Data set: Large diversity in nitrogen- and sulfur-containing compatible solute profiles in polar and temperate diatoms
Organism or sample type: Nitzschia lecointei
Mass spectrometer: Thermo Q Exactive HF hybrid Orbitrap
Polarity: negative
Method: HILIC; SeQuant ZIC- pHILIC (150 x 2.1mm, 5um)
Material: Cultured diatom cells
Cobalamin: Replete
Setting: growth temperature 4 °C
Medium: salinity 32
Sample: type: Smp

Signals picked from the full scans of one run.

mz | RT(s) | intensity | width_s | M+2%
118.040 | 387 | 2.4e5 | 7 | -
99.019 | 387 | 1.8e5 | 30 | -
115.039 | 387 | 1.3e5 | 63 | -
144.056 | 387 | 1.1e5 | 5 | -
65.013 | 388 | 3.9e5 | 7 | -
145.051 | 388 | 3.6e5 | 6 | -
92.024 | 388 | 3.4e5 | 6 | -
163.062 | 388 | 3.2e5 | 4 | -
150.066 | 388 | 3.2e5 | 5 | -
120.056 | 388 | 3.2e5 | 8 | -
121.051 | 388 | 3.2e5 | 9 | -
133.051 | 388 | 3.0e5 | 6 | -
131.035 | 388 | 2.8e5 | 7 | -
123.055 | 388 | 2.8e5 | 12 | -
148.051 | 388 | 2.4e5 | 21 | -
147.067 | 388 | 2.3e5 | 4 | -
130.040 | 388 | 2.2e5 | 8 | -
110.035 | 388 | 1.8e5 | 12 | -
95.024 | 388 | 1.8e5 | 9 | -
157.051 | 388 | 1.7e5 | 8 | -
138.066 | 388 | 1.5e5 | 15 | -
171.067 | 388 | 1.5e5 | 11 | -
124.051 | 388 | 1.4e5 | 5 | -
175.061 | 388 | 1.1e5 | 6 | -
163.896 | 389 | 1.5e5 | 7 | -
165.894 | 389 | 1.3e5 | 6 | -
224.763 | 390 | 1.9e5 | 31 | -
101.060 | 390 | 1.4e5 | 23 | -
60.973 | 390 | 1.1e5 | 7 | -
277.144 | 390 | 7.8e4 | 7 | -
96.976 | 391 | 3.1e5 | 19 | -
252.884 | 391 | 1.9e5 | 11 | -
164.035 | 391 | 1.3e5 | 15 | -
135.030 | 391 | 1.1e5 | 7 | -
60.869 | 392 | 6.0e5 | 9 | -
254.882 | 392 | 1.9e5 | 11 | -
88.003 | 398 | 1.2e5 | 15 | -
133.051 | 399 | 1.3e5 | 6 | -
325.185 | 401 | 1.6e5 | 15 | -
301.683 | 402 | 6.9e5 | 72 | -
330.885 | 402 | 2.1e5 | 16 | -
167.851 | 402 | 1.6e5 | 17 | -
306.678 | 402 | 1.3e5 | 17 | -
99.019 | 402 | 1.1e5 | 7 | -
114.935 | 403 | 4.5e5 | 22 | -
457.867 | 403 | 2.5e5 | 21 | -
60.978 | 403 | 2.1e5 | 25 | -
471.864 | 403 | 1.7e5 | 12 | -
218.896 | 403 | 1.5e5 | 30 | -
135.030 | 404 | 1.1e5 | 7 | -
346.880 | 404 | 1.0e5 | 9 | -
60.869 | 406 | 6.7e5 | 8 | -
223.894 | 406 | 1.1e5 | 13 | -
116.933 | 407 | 2.2e5 | 20 | -
455.870 | 407 | 1.8e5 | 17 | -
459.866 | 408 | 1.6e5 | 22 | -
141.001 | 409 | 1.1e5 | 15 | -
473.862 | 410 | 2.5e5 | 23 | -
348.878 | 410 | 1.0e5 | 9 | -
60.967 | 412 | 5.3e5 | 8 | -
61.027 | 412 | 2.8e5 | 19 | -
84.008 | 412 | 1.9e5 | 132 | -
219.898 | 412 | 1.4e5 | 10 | -
132.056 | 413 | 6.9e5 | 5 | -
82.040 | 413 | 6.3e5 | 7 | -
105.045 | 413 | 4.6e5 | 6 | -
120.056 | 413 | 4.4e5 | 6 | -
123.055 | 413 | 3.7e5 | 7 | -
136.051 | 413 | 3.5e5 | 6 | -
130.040 | 413 | 3.2e5 | 8 | -
110.035 | 413 | 3.0e5 | 8 | -
111.055 | 413 | 2.9e5 | 11 | -
82.029 | 413 | 2.9e5 | 15 | -
118.040 | 413 | 2.7e5 | 5 | -
150.066 | 413 | 2.6e5 | 10 | -
171.067 | 413 | 2.4e5 | 7 | -
99.019 | 413 | 1.9e5 | 8 | -
87.044 | 414 | 1.8e5 | 68 | -
178.848 | 414 | 1.3e5 | 18 | -
60.957 | 415 | 2.6e5 | 22 | -
60.979 | 416 | 5.2e5 | 5 | -
169.849 | 417 | 2.2e5 | 22 | -
227.477 | 417 | 2.1e5 | 18 | -
60.869 | 418 | 6.8e5 | 8 | -
332.883 | 418 | 2.1e5 | 31 | -
263.740 | 419 | 8.8e4 | 5 | -
60.982 | 419 | 6.3e5 | 5 | -
73.028 | 419 | 1.2e5 | 13 | -
205.900 | 420 | 3.6e5 | 40 | -
264.737 | 421 | 4.8e5 | 31 | -
266.734 | 421 | 2.4e5 | 25 | -
207.898 | 421 | 2.0e5 | 37 | -
323.173 | 421 | 9.3e4 | 7 | -
63.999 | 422 | 1.5e5 | 12 | -
82.029 | 423 | 5.6e5 | 5 | -
92.024 | 423 | 5.1e5 | 7 | -
68.013 | 423 | 5.0e5 | 7 | -
136.051 | 423 | 4.4e5 | 5 | -
134.035 | 423 | 4.1e5 | 8 | -
81.045 | 423 | 4.0e5 | 7 | -
